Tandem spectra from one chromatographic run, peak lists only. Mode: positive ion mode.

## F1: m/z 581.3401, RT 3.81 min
{"msms": [[229.157, 100], [383.232, 70], [155.083, 49], [286.178, 42], [268.168, 21], [524.286, 18], [127.087, 16], [70.065, 16], [384.232, 15], [368.232, 15]]}

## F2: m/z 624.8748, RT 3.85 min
{"msms": [[622.035, 100], [623.038, 17], [540.012, 12], [477.994, 4], [558.023, 3], [393.976, 3], [475.996, 2], [455.991, 2], [175.109, 2], [541.015, 2]]}

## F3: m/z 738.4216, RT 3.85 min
{"msms": [[173.094, 100], [171.077, 13], [270.145, 10], [242.152, 10], [174.097, 9], [410.242, 7], [155.083, 7], [311.175, 7], [442.232, 7], [255.068, 6]]}

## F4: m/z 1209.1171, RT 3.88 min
{"msms": [[415.260, 100], [284.162, 24], [416.263, 19], [428.180, 16], [255.068, 12], [256.167, 12], [171.078, 11], [486.298, 11], [543.321, 10], [412.225, 9]]}

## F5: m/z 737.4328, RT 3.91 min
{"msms": [[343.201, 100], [155.083, 64], [254.151, 56], [228.136, 41], [552.321, 33], [453.252, 30], [226.157, 29], [344.204, 24], [596.347, 19], [382.214, 18]]}

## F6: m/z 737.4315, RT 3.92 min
{"msms": [[343.201, 100], [155.083, 67], [254.153, 49], [228.137, 34], [226.158, 32], [453.249, 30], [552.317, 26], [344.203, 19], [596.350, 18], [173.094, 18]]}

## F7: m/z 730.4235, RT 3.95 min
{"msms": [[173.094, 100], [352.152, 19], [155.083, 19], [254.152, 16], [426.235, 12], [226.157, 11], [311.177, 11], [174.096, 10], [86.098, 9], [512.292, 7]]}

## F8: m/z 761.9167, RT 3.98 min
{"msms": [[569.334, 100], [171.079, 55], [570.336, 45], [270.148, 39], [353.221, 37], [183.151, 35], [341.185, 35], [242.154, 31], [143.120, 30], [399.262, 24]]}

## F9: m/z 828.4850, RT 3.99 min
{"msms": [[329.186, 100], [155.082, 41], [254.151, 33], [410.242, 25], [311.173, 25], [509.312, 18], [330.189, 18], [226.158, 14], [382.251, 11], [819.473, 10]]}

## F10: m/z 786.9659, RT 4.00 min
{"msms": [[254.153, 100], [353.222, 98], [155.083, 70], [424.259, 67], [523.326, 67], [325.191, 35], [325.226, 35], [613.336, 31], [226.157, 31], [524.333, 29]]}

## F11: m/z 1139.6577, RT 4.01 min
{"msms": [[1139.656, 100], [670.398, 37], [923.543, 30], [470.267, 24], [924.548, 20], [671.401, 15], [217.121, 13], [523.329, 11], [583.350, 11], [557.312, 9]]}

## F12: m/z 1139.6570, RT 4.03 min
{"msms": [[1139.658, 100], [670.399, 41], [923.546, 37], [470.265, 27], [924.545, 17], [217.121, 16], [671.401, 16], [523.329, 14], [642.404, 11], [557.314, 11]]}

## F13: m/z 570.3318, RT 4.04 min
{"msms": [[217.120, 100], [155.083, 17], [311.174, 16], [70.065, 13], [254.151, 12], [218.125, 12], [410.245, 11], [226.158, 9], [302.151, 9], [529.315, 8]]}

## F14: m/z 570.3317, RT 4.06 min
{"msms": [[217.120, 100], [155.083, 13], [311.174, 11], [254.155, 9], [410.242, 8], [529.318, 8], [512.292, 7], [523.325, 7], [401.226, 7], [70.065, 7]]}

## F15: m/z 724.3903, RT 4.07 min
{"msms": [[336.158, 100], [155.081, 30], [502.272, 12], [337.164, 11], [226.119, 10], [428.258, 10], [120.081, 10], [136.074, 9], [129.104, 9], [127.087, 9]]}

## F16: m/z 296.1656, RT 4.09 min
{"msms": [[124.077, 100], [285.163, 68], [110.060, 58], [164.072, 52], [211.127, 44], [136.077, 37], [125.083, 34], [225.140, 31], [270.137, 22], [283.145, 20]]}

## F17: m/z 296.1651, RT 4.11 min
{"msms": [[124.076, 100], [125.084, 56], [211.124, 46], [110.061, 45], [136.077, 35], [285.163, 35], [164.073, 34], [225.143, 16], [180.104, 16], [270.139, 16]]}

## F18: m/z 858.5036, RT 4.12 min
{"msms": [[343.200, 100], [155.083, 40], [254.153, 36], [596.347, 19], [344.206, 18], [552.321, 16], [568.346, 14], [453.249, 13], [226.158, 13], [469.283, 12]]}

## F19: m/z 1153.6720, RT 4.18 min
{"msms": [[1153.672, 100], [684.413, 36], [937.558, 28], [205.073, 23], [470.262, 18], [571.334, 14], [923.537, 12], [670.401, 11], [367.236, 11], [439.362, 10]]}

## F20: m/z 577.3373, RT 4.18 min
{"msms": [[217.120, 100], [231.139, 38], [70.065, 18], [302.155, 17], [218.127, 14], [424.263, 13], [254.154, 12], [537.341, 12], [155.080, 12], [240.172, 11]]}

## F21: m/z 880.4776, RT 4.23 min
{"msms": [[648.340, 100], [375.170, 45], [611.360, 37], [649.344, 34], [290.154, 28], [487.170, 26], [474.238, 24], [583.364, 23], [155.083, 19], [612.352, 18]]}

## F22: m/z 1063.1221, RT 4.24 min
{"msms": [[1050.604, 100], [722.426, 98], [651.388, 57], [613.335, 56], [1051.608, 55], [481.282, 44], [556.315, 42], [495.300, 36], [783.445, 36], [723.429, 34]]}

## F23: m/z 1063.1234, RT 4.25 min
{"msms": [[1050.607, 100], [722.426, 92], [613.336, 59], [651.389, 55], [1051.609, 52], [481.280, 44], [556.313, 43], [311.174, 37], [723.429, 36], [495.298, 35]]}

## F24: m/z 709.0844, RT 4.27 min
{"msms": [[299.113, 100], [155.082, 45], [175.109, 40], [171.115, 27], [481.278, 25], [311.173, 22], [297.196, 21], [340.203, 20], [172.111, 19], [129.103, 19]]}

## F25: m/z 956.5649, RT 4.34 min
{"msms": [[383.232, 100], [229.156, 41], [384.235, 29], [286.181, 13], [906.555, 13], [155.082, 13], [623.355, 8], [907.551, 8], [230.162, 7], [524.294, 7]]}

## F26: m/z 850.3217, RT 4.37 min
{"msms": [[464.287, 100], [465.292, 41], [271.062, 27], [429.266, 9], [339.274, 9], [272.064, 8], [445.255, 7], [466.281, 6], [538.268, 5], [483.301, 5]]}

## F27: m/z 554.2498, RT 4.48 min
{"msms": [[554.250, 100], [536.238, 10], [537.245, 3], [500.219, 3], [518.229, 2], [519.229, 1], [148.006, 1], [538.283, 1], [413.273, 1], [538.246, 1]]}

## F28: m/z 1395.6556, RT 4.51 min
{"msms": [[289.094, 100], [229.072, 42], [169.051, 24], [439.361, 15], [290.098, 14], [127.039, 12], [457.371, 10], [421.349, 10], [187.062, 9], [163.062, 7]]}

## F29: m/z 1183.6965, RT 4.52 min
{"msms": [[740.437, 100], [741.439, 40], [1034.606, 26], [1035.612, 21], [1078.633, 21], [495.296, 20], [566.335, 18], [1079.628, 13], [382.215, 12], [467.301, 11]]}

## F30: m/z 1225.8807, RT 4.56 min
{"msms": [[373.277, 100], [355.267, 62], [374.280, 27], [356.270, 14], [391.288, 14], [817.588, 5], [799.579, 5], [392.291, 4], [375.282, 4], [800.584, 3]]}

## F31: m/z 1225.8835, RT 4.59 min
{"msms": [[373.277, 100], [355.266, 57], [374.278, 35], [407.282, 19], [371.256, 17], [311.173, 15], [410.246, 13], [389.269, 10], [390.269, 9], [391.288, 7]]}

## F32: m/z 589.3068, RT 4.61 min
{"msms": [[465.228, 100], [464.221, 100], [466.236, 33], [589.308, 30], [421.240, 27], [348.210, 23], [406.215, 19], [392.200, 14], [346.194, 13], [467.241, 9]]}

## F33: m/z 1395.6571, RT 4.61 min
{"msms": [[169.051, 100], [289.093, 50], [439.362, 48], [229.073, 38], [109.028, 29], [457.372, 25], [421.350, 25], [163.061, 15], [440.364, 13], [127.040, 10]]}

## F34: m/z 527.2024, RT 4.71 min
{"msms": [[411.225, 100], [527.203, 93], [393.211, 72], [429.235, 65], [412.225, 41], [509.192, 31], [491.180, 26], [447.241, 23], [430.233, 21], [394.218, 19]]}

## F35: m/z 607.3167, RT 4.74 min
{"msms": [[166.087, 100], [148.076, 29], [291.173, 27], [180.103, 17], [273.161, 12], [167.091, 9], [357.146, 7], [303.172, 6], [292.174, 6], [482.234, 5]]}

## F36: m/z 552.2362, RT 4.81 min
{"msms": [[413.239, 100], [493.197, 94], [395.230, 92], [511.206, 72], [431.251, 39], [414.243, 31], [494.203, 25], [512.211, 23], [396.235, 20], [426.326, 15]]}

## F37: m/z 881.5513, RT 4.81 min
{"msms": [[373.277, 100], [355.267, 80], [374.281, 27], [356.270, 25], [357.279, 18], [337.257, 8], [358.282, 5], [247.170, 4], [511.211, 3], [391.286, 3]]}

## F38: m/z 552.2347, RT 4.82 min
{"msms": [[413.239, 100], [493.197, 83], [395.231, 74], [511.207, 55], [431.252, 34], [494.200, 25], [414.241, 25], [512.209, 20], [396.233, 15], [549.342, 11]]}

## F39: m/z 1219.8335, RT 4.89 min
{"msms": [[389.272, 100], [353.251, 75], [407.283, 62], [371.261, 40], [813.557, 27], [390.276, 26], [354.254, 19], [408.286, 15], [814.560, 13], [335.241, 12]]}

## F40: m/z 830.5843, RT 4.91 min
{"msms": [[429.265, 100], [407.282, 53], [353.250, 51], [389.272, 46], [371.262, 25], [408.285, 16], [390.273, 14], [430.269, 14], [424.308, 9], [372.266, 9]]}

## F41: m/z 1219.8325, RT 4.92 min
{"msms": [[407.283, 100], [389.269, 63], [371.261, 35], [353.250, 31], [408.287, 27], [390.273, 18], [813.564, 12], [354.255, 10], [429.268, 8], [372.268, 7]]}

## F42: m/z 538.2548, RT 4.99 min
{"msms": [[538.254, 100], [520.246, 20], [502.234, 10], [521.248, 5], [503.237, 3], [522.252, 2], [162.118, 1], [504.227, 1], [522.187, 1], [107.089, 1]]}

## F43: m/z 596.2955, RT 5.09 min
{"msms": [[596.295, 100], [594.281, 41], [578.282, 6], [299.144, 6], [576.262, 3], [579.266, 2], [516.223, 2], [349.177, 2], [165.098, 2], [546.259, 2]]}

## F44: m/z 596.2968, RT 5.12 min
{"msms": [[596.295, 100], [594.279, 40], [578.289, 15], [511.205, 8], [493.191, 7], [529.216, 6], [204.086, 5], [413.240, 5], [481.283, 5], [563.244, 4]]}

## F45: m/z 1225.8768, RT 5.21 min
{"msms": [[373.276, 100], [355.266, 55], [374.279, 26], [817.586, 25], [356.269, 14], [818.589, 13], [799.575, 7], [391.287, 7], [800.579, 4], [819.592, 4]]}

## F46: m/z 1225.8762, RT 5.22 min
{"msms": [[373.276, 100], [355.265, 61], [374.279, 26], [817.586, 23], [356.269, 15], [818.589, 12], [799.574, 7], [391.287, 7], [375.282, 4], [819.592, 3]]}

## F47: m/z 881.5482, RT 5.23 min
{"msms": [[355.265, 100], [373.275, 70], [357.280, 52], [356.268, 27], [374.279, 19], [358.284, 13], [337.255, 5], [375.285, 4], [339.271, 4], [391.286, 4]]}

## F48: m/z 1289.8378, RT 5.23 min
{"msms": [[373.276, 100], [355.266, 57], [374.279, 26], [817.586, 22], [356.269, 14], [818.590, 13], [391.287, 9], [799.576, 7], [357.278, 6], [800.581, 4]]}

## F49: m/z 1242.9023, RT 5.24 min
{"msms": [[426.324, 100], [373.276, 100], [817.585, 47], [355.265, 43], [818.589, 25], [427.328, 25], [374.279, 24], [431.280, 15], [391.285, 15], [356.268, 11]]}

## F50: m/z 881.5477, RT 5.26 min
{"msms": [[355.266, 100], [373.275, 66], [357.280, 52], [356.269, 26], [374.278, 22], [358.283, 17], [337.255, 6], [391.285, 5], [339.270, 5], [375.286, 5]]}

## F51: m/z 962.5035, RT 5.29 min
{"msms": [[507.137, 100], [423.360, 46], [129.054, 46], [500.250, 43], [147.065, 25], [441.377, 24], [491.241, 23], [85.027, 21], [491.750, 20], [660.283, 17]]}

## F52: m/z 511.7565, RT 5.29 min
{"msms": [[481.090, 100], [279.040, 62], [261.029, 51], [335.031, 40], [500.247, 37], [425.099, 29], [500.749, 19], [482.091, 19], [275.008, 16], [407.089, 15]]}

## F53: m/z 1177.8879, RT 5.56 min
{"msms": [[357.280, 100], [375.290, 28], [358.283, 26], [376.294, 8], [339.270, 6], [359.286, 4], [749.572, 2], [340.273, 2], [243.211, 2], [377.296, 1]]}

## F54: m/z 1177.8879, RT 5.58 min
{"msms": [[357.280, 100], [375.290, 27], [358.283, 25], [376.294, 7], [339.270, 5], [359.287, 4], [243.212, 2], [749.572, 1], [340.273, 1], [229.196, 1]]}

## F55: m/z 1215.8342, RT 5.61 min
{"msms": [[823.540, 100], [821.525, 80], [824.544, 49], [822.528, 42], [825.546, 14], [820.514, 7], [819.511, 7], [805.530, 6], [841.553, 4], [826.544, 3]]}

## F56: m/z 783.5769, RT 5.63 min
{"msms": [[373.275, 100], [355.264, 79], [309.258, 50], [391.285, 43], [374.278, 27], [356.267, 22], [337.254, 19], [357.278, 14], [310.262, 13], [392.288, 12]]}

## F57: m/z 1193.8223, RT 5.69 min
{"msms": [[413.267, 100], [414.270, 28], [803.543, 14], [804.549, 7], [415.272, 4], [431.278, 3], [805.550, 2]]}

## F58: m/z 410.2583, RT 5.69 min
{"msms": [[309.259, 100], [355.265, 65], [145.102, 41], [215.180, 24], [310.262, 23], [337.254, 23], [356.268, 22], [213.164, 17], [373.275, 16], [201.164, 16]]}

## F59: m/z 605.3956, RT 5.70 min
{"msms": [[401.256, 100], [392.247, 86], [401.754, 74], [410.258, 55], [355.264, 50], [409.251, 46], [309.259, 41], [410.757, 37], [447.244, 28], [409.754, 27]]}

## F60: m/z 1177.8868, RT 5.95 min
{"msms": [[357.279, 100], [358.283, 43], [375.289, 30], [785.592, 24], [786.596, 13], [339.269, 10], [376.293, 8], [359.286, 5], [767.582, 5], [787.599, 4]]}

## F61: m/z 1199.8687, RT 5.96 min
{"msms": [[415.282, 100], [416.286, 26], [807.574, 18], [433.293, 13], [808.577, 10], [417.289, 4], [434.296, 4], [809.580, 3], [357.279, 2], [608.419, 2]]}

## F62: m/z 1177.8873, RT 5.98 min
{"msms": [[357.279, 100], [358.283, 47], [375.290, 31], [785.592, 24], [786.596, 13], [339.269, 12], [376.293, 8], [359.286, 6], [767.582, 5], [393.300, 4]]}

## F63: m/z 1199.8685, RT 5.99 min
{"msms": [[415.283, 100], [416.286, 26], [807.574, 19], [433.293, 14], [808.578, 10], [413.267, 4], [417.289, 4], [434.298, 4], [809.581, 3], [357.279, 2]]}

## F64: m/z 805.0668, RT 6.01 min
{"msms": [[415.283, 100], [357.279, 36], [413.267, 22], [416.286, 18], [433.293, 13], [358.283, 9], [414.270, 6], [608.419, 5], [608.921, 5], [434.296, 3]]}

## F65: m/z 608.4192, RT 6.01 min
{"msms": [[357.279, 100], [449.258, 37], [431.247, 31], [358.282, 27], [467.269, 14], [432.250, 10], [447.241, 10], [450.262, 10], [413.238, 9], [429.231, 7]]}

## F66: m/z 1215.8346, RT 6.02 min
{"msms": [[823.540, 100], [824.544, 50], [825.546, 15], [821.526, 10], [431.256, 6], [822.529, 5], [826.547, 3], [449.260, 3], [432.255, 2], [827.537, 2]]}

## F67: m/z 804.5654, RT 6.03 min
{"msms": [[415.282, 100], [413.267, 43], [357.279, 38], [416.286, 19], [433.292, 14], [414.270, 10], [358.283, 10], [608.418, 6], [608.919, 4], [434.296, 3]]}

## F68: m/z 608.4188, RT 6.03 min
{"msms": [[357.278, 100], [449.258, 30], [431.247, 28], [358.283, 26], [447.241, 13], [450.263, 11], [429.229, 10], [432.250, 9], [467.269, 9], [413.237, 7]]}

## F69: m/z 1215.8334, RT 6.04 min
{"msms": [[823.539, 100], [824.543, 48], [821.525, 19], [825.545, 15], [822.531, 13], [431.252, 5], [627.393, 3], [826.551, 2], [449.260, 2], [467.267, 2]]}

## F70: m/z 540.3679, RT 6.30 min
{"msms": [[166.087, 100], [184.073, 69], [120.081, 54], [504.345, 42], [339.268, 34], [321.259, 21], [104.106, 20], [505.345, 11], [135.115, 10], [213.164, 10]]}

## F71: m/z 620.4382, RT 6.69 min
{"msms": [[540.007, 100], [477.989, 41], [558.018, 34], [475.993, 26], [393.970, 24], [455.990, 18], [413.978, 15], [415.973, 14], [331.954, 12], [541.008, 11]]}

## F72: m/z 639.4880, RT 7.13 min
{"msms": [[357.232, 100], [339.222, 65], [375.241, 28], [639.486, 24], [340.226, 19], [376.245, 13], [321.215, 10], [358.234, 8], [322.214, 8], [283.271, 5]]}

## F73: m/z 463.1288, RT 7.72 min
{"msms": [[225.042, 100], [299.063, 82], [223.064, 63], [281.052, 35], [207.033, 21], [300.062, 20], [224.064, 20], [355.071, 18], [282.054, 15], [285.011, 13]]}

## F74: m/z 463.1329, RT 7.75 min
{"msms": [[299.061, 100], [225.044, 91], [223.063, 71], [281.050, 54], [300.060, 36], [207.033, 27], [226.041, 19], [224.063, 16], [227.039, 12], [285.004, 11]]}

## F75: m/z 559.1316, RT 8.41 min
{"msms": [[559.133, 100], [357.069, 14], [223.063, 10], [301.061, 9], [356.072, 8], [225.056, 8], [355.073, 6], [358.071, 6], [285.014, 5], [287.009, 5]]}

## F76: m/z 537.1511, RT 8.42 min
{"msms": [[355.070, 100], [285.010, 48], [299.062, 43], [356.070, 29], [225.045, 28], [223.064, 27], [357.068, 23], [281.052, 16], [267.000, 15], [300.064, 15]]}

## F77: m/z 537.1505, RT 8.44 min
{"msms": [[355.072, 100], [223.062, 49], [285.011, 44], [225.044, 40], [299.064, 40], [356.076, 26], [266.999, 26], [371.101, 18], [207.030, 18], [357.065, 17]]}

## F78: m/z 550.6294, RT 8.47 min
{"msms": [[550.631, 100], [355.069, 22], [223.064, 17], [299.063, 12], [281.051, 11], [285.007, 7], [266.998, 7], [371.100, 5], [225.041, 5], [356.075, 5]]}

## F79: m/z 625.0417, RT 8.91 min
{"msms": [[622.029, 100], [623.032, 17], [540.006, 13], [477.990, 5], [558.018, 4], [455.989, 3], [475.995, 2], [393.972, 2], [413.977, 2], [541.010, 2]]}

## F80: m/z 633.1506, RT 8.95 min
{"msms": [[633.150, 100], [357.069, 25], [355.071, 12], [356.070, 10], [225.056, 9], [223.063, 9], [358.065, 7], [227.040, 6], [373.100, 6], [266.997, 5]]}

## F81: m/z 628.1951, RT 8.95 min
{"msms": [[355.070, 100], [223.063, 52], [299.062, 41], [285.009, 35], [356.071, 30], [225.043, 21], [281.051, 20], [357.068, 19], [359.030, 19], [371.100, 16]]}

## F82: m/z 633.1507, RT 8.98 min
{"msms": [[633.149, 100], [357.067, 21], [223.064, 11], [355.070, 11], [285.012, 9], [225.060, 8], [356.070, 8], [301.058, 8], [299.061, 7], [361.024, 7]]}

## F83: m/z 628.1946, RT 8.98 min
{"msms": [[355.071, 100], [223.063, 45], [299.062, 37], [356.071, 31], [285.012, 28], [357.068, 25], [359.028, 25], [281.050, 18], [225.045, 17], [371.102, 16]]}

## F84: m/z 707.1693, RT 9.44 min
{"msms": [[707.168, 100], [357.068, 16], [355.069, 10], [356.072, 8], [223.064, 5], [225.061, 5], [299.064, 5], [361.034, 5], [360.027, 5], [358.070, 4]]}

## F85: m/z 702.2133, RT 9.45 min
{"msms": [[355.070, 100], [223.064, 45], [359.028, 37], [299.062, 36], [356.072, 32], [371.100, 30], [429.087, 26], [281.051, 23], [285.009, 23], [357.070, 22]]}

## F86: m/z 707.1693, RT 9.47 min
{"msms": [[707.168, 100], [357.068, 11], [355.070, 9], [356.070, 8], [223.064, 5], [359.030, 5], [301.060, 5], [224.066, 4], [361.028, 4], [225.043, 4]]}

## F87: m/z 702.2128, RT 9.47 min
{"msms": [[355.070, 100], [299.062, 40], [356.070, 38], [223.064, 36], [359.030, 34], [371.100, 22], [429.091, 22], [285.012, 21], [225.042, 20], [281.051, 20]]}

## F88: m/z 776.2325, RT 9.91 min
{"msms": [[355.070, 100], [299.062, 36], [223.064, 36], [359.028, 34], [371.100, 30], [356.072, 29], [285.008, 22], [281.053, 19], [429.087, 17], [357.069, 17]]}

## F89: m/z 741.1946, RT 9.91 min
{"msms": [[299.062, 100], [281.051, 54], [359.029, 45], [149.044, 39], [415.037, 32], [341.019, 31], [239.095, 29], [355.070, 27], [300.063, 24], [147.066, 23]]}

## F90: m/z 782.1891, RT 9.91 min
{"msms": [[782.188, 100], [357.068, 13], [356.070, 8], [358.068, 7], [355.072, 6], [373.096, 6], [300.066, 6], [360.031, 5], [361.024, 5], [301.062, 5]]}

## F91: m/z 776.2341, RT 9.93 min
{"msms": [[355.071, 100], [299.063, 38], [223.064, 32], [359.030, 31], [356.071, 29], [371.102, 27], [285.010, 22], [429.088, 20], [281.051, 17], [341.021, 15]]}

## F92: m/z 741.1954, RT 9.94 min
{"msms": [[299.061, 100], [359.029, 48], [281.052, 47], [149.045, 31], [415.037, 29], [239.096, 29], [225.044, 26], [360.030, 22], [167.055, 20], [341.017, 20]]}

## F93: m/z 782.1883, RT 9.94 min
{"msms": [[782.190, 100], [357.067, 14], [355.068, 13], [301.059, 10], [356.069, 9], [281.053, 8], [300.062, 6], [373.103, 6], [299.060, 6], [374.100, 6]]}

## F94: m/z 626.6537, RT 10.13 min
{"msms": [[623.032, 100], [624.034, 86], [541.008, 17], [625.033, 11], [542.014, 10], [560.024, 6], [559.019, 6], [540.005, 6], [476.992, 5], [394.977, 5]]}

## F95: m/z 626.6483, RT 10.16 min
{"msms": [[623.031, 100], [624.031, 70], [541.010, 13], [625.033, 7], [542.008, 7], [355.068, 6], [559.020, 6], [560.031, 5], [476.997, 4], [477.988, 4]]}

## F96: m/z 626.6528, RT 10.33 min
{"msms": [[623.031, 100], [624.034, 80], [541.007, 16], [625.038, 12], [542.014, 8], [540.005, 7], [478.995, 7], [190.901, 6], [559.019, 5], [477.985, 5]]}

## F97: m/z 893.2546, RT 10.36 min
{"msms": [[355.070, 100], [356.071, 44], [371.103, 38], [429.088, 26], [299.062, 26], [359.028, 24], [357.069, 21], [281.051, 20], [223.064, 13], [431.086, 13]]}

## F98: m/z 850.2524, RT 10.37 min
{"msms": [[355.070, 100], [371.102, 38], [356.070, 37], [359.028, 35], [299.062, 31], [429.088, 29], [357.067, 24], [223.065, 23], [285.009, 19], [341.017, 15]]}

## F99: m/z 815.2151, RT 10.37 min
{"msms": [[355.070, 100], [299.063, 58], [356.069, 41], [239.095, 28], [281.053, 27], [285.012, 26], [221.085, 26], [357.069, 24], [225.042, 24], [359.028, 17]]}

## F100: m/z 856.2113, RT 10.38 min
{"msms": [[856.206, 100], [357.068, 45], [355.071, 44], [356.070, 38], [373.097, 24], [299.063, 23], [358.069, 21], [431.091, 21], [371.103, 17], [301.059, 15]]}

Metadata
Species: Acinonyx jubatus
MS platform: maXis
Study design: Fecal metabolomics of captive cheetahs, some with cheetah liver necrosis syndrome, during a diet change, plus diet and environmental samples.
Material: feces
Health: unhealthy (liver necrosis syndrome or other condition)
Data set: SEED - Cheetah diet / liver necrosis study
